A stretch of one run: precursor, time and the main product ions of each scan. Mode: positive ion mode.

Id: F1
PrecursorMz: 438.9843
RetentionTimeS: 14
data:
  80.948: 19
  134.022: 7
  147.114: 4
  191.040: 5
  198.869: 4
  199.988: 5
  255.033: 4
  256.818: 7
  258.813: 4
  263.018: 4
  278.844: 4
  292.857: 4
  329.911: 4
  381.026: 23
  382.028: 4
  396.996: 10
  398.999: 4
  402.945: 5
  403.009: 100
  404.012: 22
  405.013: 5
  421.017: 5

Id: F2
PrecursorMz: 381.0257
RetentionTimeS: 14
data:
  80.949: 19
  82.947: 5
  112.892: 6
  114.895: 4
  164.933: 4
  172.001: 4
  189.180: 5
  196.862: 10
  198.863: 9
  199.994: 8
  203.053: 100
  204.058: 7
  206.895: 6
  207.975: 6
  255.027: 7
  256.039: 4
  256.822: 6
  292.935: 6
  306.782: 8
  337.040: 8
  353.905: 4
  381.023: 66

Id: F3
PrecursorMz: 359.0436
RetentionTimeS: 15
data:
  132.005: 1
  134.020: 1
  146.018: 2
  154.965: 1
  160.037: 1
  189.065: 1
  199.991: 4
  204.024: 4
  226.006: 2
  240.028: 1
  243.032: 1
  255.032: 5
  257.051: 2
  269.048: 15
  270.052: 2
  271.061: 1
  283.025: 1
  287.060: 3
  297.048: 2
  301.036: 6
  315.049: 1
  359.043: 100

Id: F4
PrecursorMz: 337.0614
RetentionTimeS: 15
data:
  80.948: 1
  132.003: 1
  138.054: 3
  146.019: 3
  154.879: 1
  156.872: 1
  174.014: 1
  175.047: 2
  178.009: 2
  203.047: 1
  203.076: 9
  204.025: 11
  205.024: 2
  217.055: 1
  221.051: 1
  221.091: 1
  233.050: 4
  247.068: 4
  261.048: 2
  279.057: 8
  293.068: 2
  337.062: 100

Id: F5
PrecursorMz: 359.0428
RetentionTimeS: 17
data:
  126.976: 1
  138.050: 3
  160.034: 5
  177.001: 2
  178.060: 2
  199.989: 9
  202.910: 1
  204.025: 6
  221.983: 2
  223.777: 2
  226.012: 2
  227.014: 2
  243.033: 2
  255.034: 6
  257.043: 5
  269.048: 21
  271.061: 3
  287.060: 3
  301.040: 7
  313.055: 2
  315.052: 3
  359.043: 100

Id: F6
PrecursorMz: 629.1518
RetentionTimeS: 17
data:
  315.079: 13
  316.087: 2
  337.061: 100
  338.064: 12
  629.151: 7

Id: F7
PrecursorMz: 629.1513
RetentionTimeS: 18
data:
  204.023: 2
  315.080: 12
  337.062: 100
  338.063: 15
  339.062: 4
  629.152: 10

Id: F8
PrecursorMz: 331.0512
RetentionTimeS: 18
data:
  146.015: 4
  172.028: 4
  201.054: 4
  203.053: 8
  205.087: 4
  207.043: 6
  216.015: 5
  219.037: 5
  225.055: 7
  226.059: 4
  236.971: 6
  243.069: 7
  244.070: 4
  251.028: 4
  261.078: 6
  269.043: 6
  271.800: 4
  287.054: 29
  287.127: 9
  305.073: 14
  323.793: 4
  331.053: 100

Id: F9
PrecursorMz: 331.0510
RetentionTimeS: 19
data:
  98.994: 3
  162.049: 4
  166.961: 4
  181.077: 4
  189.060: 3
  191.012: 3
  195.051: 6
  197.056: 4
  225.051: 7
  227.048: 3
  243.070: 10
  251.037: 9
  255.809: 4
  261.076: 6
  263.913: 4
  269.040: 5
  279.091: 3
  287.054: 13
  288.070: 3
  305.070: 21
  306.076: 8
  331.050: 100

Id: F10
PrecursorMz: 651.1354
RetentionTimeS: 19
data:
  315.079: 100
  316.083: 9
  317.086: 4
  337.059: 3
  359.043: 62
  360.046: 4
  381.025: 2
  403.011: 3
  651.137: 19

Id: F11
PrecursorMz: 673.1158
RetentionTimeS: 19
data:
  130.074: 4
  196.860: 3
  204.020: 4
  228.981: 4
  294.111: 5
  315.028: 7
  315.078: 58
  316.081: 7
  323.017: 4
  337.061: 59
  338.061: 8
  377.018: 4
  381.023: 36
  383.004: 5
  396.999: 4
  403.014: 5
  404.011: 6
  418.977: 6
  454.961: 4
  460.970: 4
  474.827: 4
  673.117: 100

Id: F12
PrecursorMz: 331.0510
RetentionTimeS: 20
data:
  119.991: 5
  140.029: 4
  146.008: 5
  151.000: 5
  156.033: 6
  181.063: 16
  195.041: 7
  203.053: 5
  207.045: 18
  210.938: 5
  225.060: 13
  243.071: 13
  254.930: 8
  269.047: 6
  271.029: 10
  273.039: 4
  287.054: 11
  288.060: 15
  303.050: 5
  305.049: 5
  323.077: 4
  331.051: 100

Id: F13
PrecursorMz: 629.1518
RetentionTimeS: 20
data:
  315.084: 12
  337.062: 100
  338.063: 11
  339.061: 2
  629.156: 8

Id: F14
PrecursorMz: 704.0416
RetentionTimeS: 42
data:
  80.949: 4
  83.023: 3
  175.031: 4
  186.082: 3
  368.978: 5
  379.981: 4
  512.711: 3
  518.993: 3
  519.049: 3
  523.049: 3
  542.999: 3
  562.883: 2
  564.029: 4
  572.027: 5
  573.070: 4
  584.858: 3
  590.920: 3
  643.937: 5
  644.012: 100
  645.013: 21
  646.006: 4
  649.985: 4

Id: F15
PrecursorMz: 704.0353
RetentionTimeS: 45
data:
  132.984: 5
  210.885: 3
  315.077: 4
  320.922: 3
  389.956: 2
  396.791: 3
  434.739: 4
  442.086: 4
  529.825: 3
  563.684: 3
  588.756: 2
  630.265: 3
  630.833: 3
  633.573: 4
  640.839: 3
  643.919: 6
  644.014: 100
  645.019: 35
  646.014: 3

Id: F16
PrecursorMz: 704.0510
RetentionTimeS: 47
data:
  521.102: 2
  584.708: 2
  631.921: 3
  640.756: 2
  643.418: 2
  643.948: 11
  644.011: 100
  645.022: 18
  646.015: 6
  671.867: 3

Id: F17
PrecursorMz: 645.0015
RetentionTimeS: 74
data:
  162.021: 10
  390.724: 11
  484.048: 5
  494.921: 10
  499.854: 9
  500.873: 8
  501.871: 7
  512.915: 8
  524.930: 10
  538.512: 7
  548.974: 9
  556.769: 10
  568.804: 6
  573.916: 10
  584.839: 10
  645.009: 100

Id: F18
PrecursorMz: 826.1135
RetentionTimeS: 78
data:
  188.070: 34
  205.092: 51
  318.046: 11
  420.044: 8
  439.047: 7
  447.360: 6
  450.705: 6
  450.986: 6
  486.810: 7
  518.927: 11
  526.906: 6
  584.837: 8
  622.027: 100
  622.905: 7
  623.019: 16
  688.855: 9
  700.932: 8
  733.859: 10
  736.384: 12
  744.416: 10
  758.768: 7
  761.417: 6

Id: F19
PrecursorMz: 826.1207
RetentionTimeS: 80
data:
  175.039: 4
  188.070: 4
  203.058: 5
  205.100: 29
  206.095: 3
  291.946: 7
  371.975: 3
  455.988: 4
  457.975: 6
  521.671: 3
  543.117: 3
  580.937: 3
  589.937: 4
  610.939: 4
  616.994: 3
  622.029: 100
  623.042: 14
  624.016: 5
  629.968: 4
  644.008: 8
  644.155: 3
  660.411: 4

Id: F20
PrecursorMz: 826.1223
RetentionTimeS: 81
data:
  147.072: 6
  159.095: 5
  188.073: 14
  189.072: 6
  205.093: 32
  207.102: 5
  249.061: 19
  324.854: 6
  360.079: 7
  394.975: 9
  469.096: 4
  475.995: 6
  478.986: 6
  539.995: 6
  558.022: 5
  611.618: 6
  619.976: 7
  622.031: 100
  623.039: 10
  624.050: 8
  644.014: 11
  720.164: 5

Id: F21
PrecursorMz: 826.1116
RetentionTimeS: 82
data:
  188.071: 11
  205.098: 43
  206.101: 4
  249.058: 11
  270.987: 3
  374.964: 4
  393.971: 6
  451.949: 5
  455.985: 3
  549.765: 3
  614.812: 3
  620.817: 4
  622.025: 100
  623.032: 7
  624.005: 3
  624.047: 3
  624.729: 4
  644.025: 6
  665.936: 4
  667.931: 3
  702.957: 3
  806.012: 3

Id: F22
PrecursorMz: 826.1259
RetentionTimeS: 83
data:
  156.194: 4
  161.975: 6
  188.071: 47
  189.074: 10
  205.050: 5
  205.094: 21
  206.096: 10
  246.914: 4
  249.057: 4
  274.937: 6
  440.023: 4
  540.024: 6
  558.020: 6
  558.087: 4
  587.893: 4
  622.028: 100
  622.153: 4
  623.041: 18
  643.956: 5
  744.868: 5
  785.486: 4
  803.852: 4

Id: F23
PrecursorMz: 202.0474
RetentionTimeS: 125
data:
  82.944: 8
  135.003: 6
  159.905: 7
  202.051: 100

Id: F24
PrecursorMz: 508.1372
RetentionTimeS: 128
data:
  136.005: 12
  151.097: 22
  166.003: 9
  180.055: 14
  183.050: 16
  198.059: 100
  199.065: 7
  205.074: 16
  224.817: 6
  242.909: 15
  282.137: 10
  336.959: 13
  349.657: 10
  376.886: 11
  390.989: 11
  396.978: 8
  405.166: 10
  422.990: 8
  443.157: 9
  443.899: 11
  486.905: 11
  504.932: 16

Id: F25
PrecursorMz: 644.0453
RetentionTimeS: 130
data:
  129.100: 73
  272.852: 47
  298.921: 53
  324.917: 38
  337.934: 80
  370.968: 71
  372.984: 58
  391.894: 100
  396.789: 71
  442.995: 38
  487.348: 76
  492.966: 38
  510.172: 38
  561.901: 42
  582.999: 38
  587.943: 82
  590.976: 49
  640.946: 67
  641.001: 87
  641.200: 42

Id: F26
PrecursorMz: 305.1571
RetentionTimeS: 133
data:
  115.039: 8
  226.964: 7
  244.907: 8
  303.076: 4
  305.156: 100

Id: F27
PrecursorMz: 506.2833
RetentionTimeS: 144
data:
  84.015: 11
  86.097: 13
  130.064: 12
  131.084: 10
  159.099: 9
  165.076: 10
  169.110: 13
  201.124: 11
  206.090: 10
  298.902: 13
  310.020: 12
  368.953: 11
  405.750: 14
  449.912: 19
  459.254: 18
  484.517: 16
  488.332: 21
  488.589: 11
  488.927: 11
  501.523: 15
  504.113: 10
  506.279: 100

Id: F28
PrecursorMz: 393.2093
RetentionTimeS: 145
data:
  188.152: 6
  288.969: 6
  311.977: 6
  317.096: 9
  324.980: 10
  331.044: 7
  350.041: 7
  393.213: 100

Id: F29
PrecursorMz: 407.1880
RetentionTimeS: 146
data:
  86.099: 14
  129.102: 13
  134.965: 9
  172.989: 10
  180.111: 12
  196.033: 6
  208.147: 13
  213.047: 8
  250.921: 9
  288.205: 15
  315.206: 13
  326.901: 11
  338.199: 9
  349.184: 17
  367.853: 13
  380.229: 7
  386.004: 8
  404.024: 9
  405.262: 13
  407.189: 100

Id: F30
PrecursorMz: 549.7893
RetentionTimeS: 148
data:
  110.072: 13
  115.089: 4
  138.064: 5
  158.092: 8
  170.060: 4
  175.119: 6
  223.119: 3
  230.093: 3
  246.106: 4
  251.132: 5
  296.158: 12
  314.993: 5
  324.145: 17
  325.140: 4
  356.993: 4
  357.140: 6
  358.143: 6
  401.302: 3
  414.952: 4
  453.529: 3
  490.322: 3
  549.788: 100

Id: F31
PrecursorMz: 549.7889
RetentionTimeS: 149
data:
  110.072: 27
  138.068: 6
  159.092: 16
  170.063: 5
  188.915: 6
  207.148: 8
  216.966: 7
  218.075: 6
  243.121: 7
  271.035: 8
  279.118: 7
  296.152: 13
  297.156: 6
  306.115: 5
  313.050: 7
  315.210: 8
  324.140: 12
  370.804: 6
  425.287: 6
  436.917: 6
  472.962: 6
  549.789: 100

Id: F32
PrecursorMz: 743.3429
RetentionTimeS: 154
data:
  268.129: 49
  334.144: 19
  337.147: 39
  425.739: 23
  440.209: 23
  504.784: 31
  565.928: 20
  566.203: 21
  594.293: 18
  623.179: 19
  701.078: 20
  726.671: 22
  730.159: 26
  732.968: 20
  736.870: 21
  737.367: 25
  737.589: 20
  737.676: 36
  737.997: 35
  738.334: 21
  740.848: 22
  743.341: 100

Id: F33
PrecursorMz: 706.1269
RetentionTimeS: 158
data:
  169.133: 6
  173.128: 17
  185.088: 6
  201.118: 11
  205.156: 6
  226.171: 7
  228.134: 8
  278.147: 6
  306.861: 7
  323.214: 6
  376.698: 6
  400.799: 6
  420.727: 6
  455.775: 6
  533.648: 6
  536.271: 7
  541.213: 6
  595.317: 7
  614.991: 8
  643.923: 6
  644.013: 100
  645.015: 19

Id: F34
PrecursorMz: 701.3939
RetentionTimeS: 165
data:
  80.951: 7
  126.166: 6
  210.164: 7
  347.112: 6
  348.872: 5
  354.095: 5
  448.074: 5
  476.997: 6
  500.879: 7
  516.911: 8
  540.890: 6
  598.903: 7
  599.120: 9
  605.120: 6
  625.050: 8
  643.954: 6
  644.012: 100
  644.177: 8
  645.023: 21
  645.757: 7
  681.809: 8
  701.395: 47

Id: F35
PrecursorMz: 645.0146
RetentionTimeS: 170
data:
  194.083: 32
  226.938: 50
  227.058: 61
  261.948: 70
  278.174: 98
  405.956: 39
  434.797: 36
  439.202: 45
  469.197: 59
  499.068: 58
  520.539: 51
  524.703: 44
  526.086: 33
  527.123: 33
  564.034: 50
  584.827: 35
  601.863: 26
  642.342: 24
  645.011: 100

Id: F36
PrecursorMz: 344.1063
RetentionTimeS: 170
data:
  147.001: 6
  151.100: 8
  161.108: 9
  179.029: 13
  198.055: 20
  217.080: 4
  244.897: 7
  264.967: 8
  281.960: 6
  286.097: 12
  298.071: 5
  329.094: 5
  329.173: 5
  331.081: 4
  344.108: 100

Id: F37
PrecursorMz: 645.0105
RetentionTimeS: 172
data:
  320.967: 18
  331.048: 18
  371.956: 15
  418.243: 9
  430.842: 22
  498.905: 12
  536.944: 15
  571.030: 12
  600.122: 14
  605.128: 14
  641.341: 11
  642.096: 21
  645.009: 100

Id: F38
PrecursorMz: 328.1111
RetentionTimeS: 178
data:
  167.882: 3
  222.108: 5
  236.079: 6
  238.090: 4
  240.999: 7
  269.129: 4
  280.106: 5
  287.134: 5
  313.092: 6
  328.110: 100

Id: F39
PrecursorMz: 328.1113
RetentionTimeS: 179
data:
  101.059: 8
  120.081: 9
  194.945: 3
  236.890: 6
  250.090: 4
  255.114: 5
  284.966: 4
  295.142: 12
  328.111: 100

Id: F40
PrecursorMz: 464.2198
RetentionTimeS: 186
data:
  134.099: 5
  161.130: 5
  178.084: 5
  195.088: 6
  203.064: 7
  248.869: 5
  263.035: 6
  275.057: 6
  288.164: 11
  289.159: 5
  294.210: 6
  297.122: 21
  298.119: 11
  299.128: 8
  346.194: 7
  355.019: 6
  388.156: 4
  392.960: 6
  394.912: 5
  405.211: 4
  447.233: 8
  464.219: 100

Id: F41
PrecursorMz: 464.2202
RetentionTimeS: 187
data:
  143.017: 9
  152.074: 5
  174.951: 7
  182.085: 5
  204.147: 9
  219.067: 4
  241.139: 5
  282.116: 7
  297.119: 19
  299.916: 5
  316.136: 5
  318.183: 7
  342.010: 5
  343.156: 5
  369.154: 6
  404.191: 4
  404.910: 4
  405.008: 6
  412.288: 5
  422.946: 4
  447.171: 7
  464.220: 100

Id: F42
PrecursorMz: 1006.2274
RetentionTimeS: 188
data:
  161.020: 6
  234.055: 5
  385.110: 7
  388.990: 9
  411.236: 8
  422.820: 12
  516.792: 6
  608.947: 5
  622.659: 5
  644.011: 100
  645.022: 20
  646.020: 6
  716.712: 7
  787.226: 6
  804.202: 6
  808.138: 6
  855.060: 7
  881.364: 8
  889.961: 7
  930.772: 5
  951.977: 6
  967.484: 8

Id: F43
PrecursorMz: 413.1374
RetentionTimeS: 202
data:
  142.904: 10
  142.939: 100
  143.033: 13
  148.116: 7
  160.117: 7
  186.106: 13
  211.989: 9
  226.153: 9
  227.021: 8
  251.124: 7
  255.215: 9
  268.972: 7
  271.206: 6
  319.243: 4
  320.979: 10
  332.050: 9
  335.088: 6
  350.935: 8
  372.184: 9
  413.139: 6

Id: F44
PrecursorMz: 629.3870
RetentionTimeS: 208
data:
  164.925: 9
  240.178: 9
  243.038: 9
  273.219: 13
  281.246: 10
  340.264: 14
  363.290: 9
  364.306: 14
  379.066: 8
  381.311: 74
  382.319: 30
  399.328: 100
  400.322: 14
  414.298: 22
  415.303: 14
  417.333: 38
  418.334: 13
  432.307: 11
  453.361: 14
  457.270: 18
  487.084: 9
  521.329: 9

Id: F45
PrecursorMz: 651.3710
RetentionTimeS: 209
data:
  109.024: 11
  135.004: 12
  189.002: 8
  294.878: 10
  299.129: 11
  333.198: 10
  358.952: 11
  365.020: 10
  369.992: 12
  381.022: 10
  402.081: 9
  415.258: 10
  457.332: 12
  465.230: 11
  475.344: 100
  476.343: 15
  479.260: 12
  528.788: 9
  598.270: 11
  611.943: 9
  649.276: 25
  651.366: 64

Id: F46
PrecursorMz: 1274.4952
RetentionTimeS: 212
data:
  216.099: 16
  230.114: 17
  274.090: 14
  358.176: 14
  575.313: 13
  761.397: 14
  762.419: 14
  979.293: 16
  1169.317: 17
  1176.231: 15
  1176.339: 14
  1183.766: 15
  1221.405: 22
  1222.340: 14
  1242.789: 13
  1249.165: 37
  1252.064: 19
  1264.232: 26
  1269.779: 14
  1270.917: 26
  1272.315: 14
  1274.481: 100

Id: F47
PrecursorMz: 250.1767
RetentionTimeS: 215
data:
  113.966: 9
  135.010: 8
  149.098: 6
  173.009: 5
  193.066: 7
  202.040: 7
  213.959: 6
  227.001: 6
  231.101: 4
  232.072: 5
  243.043: 7
  250.176: 100

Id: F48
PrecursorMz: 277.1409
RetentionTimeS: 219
data:
  99.988: 4
  153.056: 5
  199.145: 6
  212.867: 4
  220.969: 4
  275.278: 36
  277.142: 100

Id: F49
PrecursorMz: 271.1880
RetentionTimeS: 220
data:
  97.994: 5
  188.826: 5
  201.055: 10
  232.167: 4
  255.136: 9
  256.170: 6
  264.962: 6
  271.187: 100

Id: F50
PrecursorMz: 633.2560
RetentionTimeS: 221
data:
  138.051: 5
  162.085: 5
  167.078: 5
  197.138: 5
  205.098: 6
  217.029: 5
  227.116: 7
  255.113: 5
  279.108: 5
  286.119: 5
  291.956: 6
  299.139: 44
  300.132: 6
  302.142: 6
  336.084: 5
  397.236: 5
  427.154: 12
  429.169: 16
  515.233: 9
  520.900: 5
  574.212: 6
  633.259: 100

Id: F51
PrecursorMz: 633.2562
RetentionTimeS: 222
data:
  112.073: 8
  167.083: 16
  207.119: 8
  254.080: 10
  271.107: 8
  299.138: 51
  300.138: 21
  302.146: 8
  306.858: 7
  327.135: 19
  354.824: 7
  399.151: 14
  424.190: 10
  428.159: 13
  429.169: 13
  441.352: 8
  443.276: 8
  495.226: 7
  511.282: 8
  513.015: 9
  549.933: 9
  633.254: 100

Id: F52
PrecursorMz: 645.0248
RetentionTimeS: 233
data:
  117.958: 68
  162.966: 78
  201.165: 76
  289.917: 83
  319.243: 100
  336.101: 95
  338.950: 78
  356.772: 83
  381.125: 61
  390.886: 90
  408.776: 85
  438.803: 49
  442.271: 46
  445.067: 44
  467.310: 66
  511.276: 51
  522.720: 73
  527.853: 83
  529.262: 54
  540.929: 56
  584.688: 54
  640.004: 46

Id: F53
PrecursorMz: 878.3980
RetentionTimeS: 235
data:
  308.125: 100
  309.128: 17
  326.132: 13
  593.261: 20
  594.262: 8
  595.258: 3

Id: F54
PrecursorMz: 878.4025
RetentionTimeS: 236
data:
  308.125: 100
  309.130: 12
  310.128: 4
  326.138: 13
  327.135: 3
  593.262: 18
  594.263: 7
  595.288: 2

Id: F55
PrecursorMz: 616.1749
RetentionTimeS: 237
data:
  139.065: 4
  152.020: 5
  208.925: 4
  229.938: 4
  247.935: 4
  299.095: 4
  308.116: 4
  393.974: 7
  404.877: 4
  428.864: 4
  443.274: 4
  455.979: 5
  482.866: 4
  494.771: 5
  499.154: 10
  512.013: 4
  557.161: 21
  557.310: 4
  558.173: 21
  559.172: 5
  614.191: 6
  616.177: 100

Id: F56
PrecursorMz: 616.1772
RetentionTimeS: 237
data:
  171.077: 3
  226.914: 4
  227.928: 5
  311.956: 3
  350.946: 4
  373.140: 5
  392.419: 3
  408.893: 4
  411.978: 3
  414.967: 4
  477.984: 6
  498.145: 7
  498.709: 4
  540.000: 9
  547.028: 3
  557.167: 18
  558.160: 6
  572.647: 4
  577.370: 4
  584.691: 3
  614.162: 7
  616.177: 100

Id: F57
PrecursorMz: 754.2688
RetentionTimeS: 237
data:
  162.999: 13
  218.194: 13
  284.999: 12
  287.134: 12
  299.138: 100
  317.101: 19
  340.947: 12
  347.075: 11
  403.173: 11
  404.746: 11
  434.819: 13
  450.112: 19
  467.191: 10
  468.128: 22
  477.238: 12
  492.887: 11
  584.263: 96
  585.269: 49
  600.786: 10
  617.183: 11
  711.957: 11
  715.337: 10

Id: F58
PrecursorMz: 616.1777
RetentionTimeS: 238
data:
  210.919: 5
  226.896: 3
  228.911: 4
  232.999: 3
  286.147: 4
  289.943: 4
  307.958: 4
  308.116: 3
  331.946: 4
  353.066: 3
  411.986: 4
  426.323: 4
  480.925: 3
  498.148: 13
  527.475: 3
  540.016: 4
  543.142: 4
  544.834: 4
  557.162: 18
  558.020: 3
  614.180: 9
  616.176: 100

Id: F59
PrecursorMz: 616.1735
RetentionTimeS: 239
data:
  186.081: 5
  210.919: 5
  244.922: 3
  248.924: 4
  287.946: 7
  329.953: 4
  351.952: 4
  393.966: 9
  418.903: 4
  475.982: 6
  488.922: 5
  498.151: 11
  529.691: 4
  538.976: 4
  540.013: 6
  556.245: 5
  557.162: 7
  558.175: 6
  575.150: 4
  591.190: 5
  614.188: 4
  616.178: 100

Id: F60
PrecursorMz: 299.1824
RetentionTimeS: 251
data:
  136.120: 5
  143.074: 6
  155.140: 4
  182.112: 4
  220.993: 6
  253.173: 14
  260.887: 5
  263.006: 3
  282.278: 3
  299.181: 100

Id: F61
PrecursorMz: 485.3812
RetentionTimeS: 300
data:
  81.069: 83
  82.077: 70
  99.078: 67
  121.100: 51
  133.105: 65
  141.099: 55
  155.145: 53
  163.148: 61
  276.246: 61
  279.230: 62
  307.267: 61
  309.294: 83
  332.268: 56
  340.258: 64
  412.983: 56
  423.345: 55
  431.350: 97
  467.378: 77
  468.378: 100
  482.364: 64
  483.310: 100
  483.340: 71

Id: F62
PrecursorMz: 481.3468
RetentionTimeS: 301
data:
  135.041: 8
  149.131: 8
  182.117: 7
  206.083: 10
  227.150: 7
  231.091: 9
  233.149: 7
  277.254: 11
  319.270: 9
  319.721: 9
  339.253: 32
  340.248: 8
  347.254: 7
  403.297: 8
  419.319: 8
  419.353: 8
  447.346: 13
  449.300: 8
  465.351: 10
  479.328: 18
  479.372: 9
  481.352: 100

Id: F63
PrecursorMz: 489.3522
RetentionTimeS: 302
data:
  133.103: 9
  148.120: 9
  187.071: 9
  205.112: 11
  207.063: 7
  211.134: 7
  251.200: 9
  253.157: 8
  291.152: 11
  331.173: 9
  341.240: 7
  345.232: 7
  406.332: 10
  407.413: 7
  410.305: 7
  434.814: 16
  437.336: 10
  451.235: 11
  473.352: 10
  487.348: 100
  487.417: 8
  489.348: 60

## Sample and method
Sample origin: Homo sapiens
Mass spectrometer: maXis
Preparation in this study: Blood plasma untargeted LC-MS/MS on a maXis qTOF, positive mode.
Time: 240 min after dosing
Method: LC-MS/MS positive mode maXis
Treatment: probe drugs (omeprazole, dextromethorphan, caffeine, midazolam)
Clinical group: before antibiotics
Material: blood plasma
Project: INN - Drug Metabolism Blood
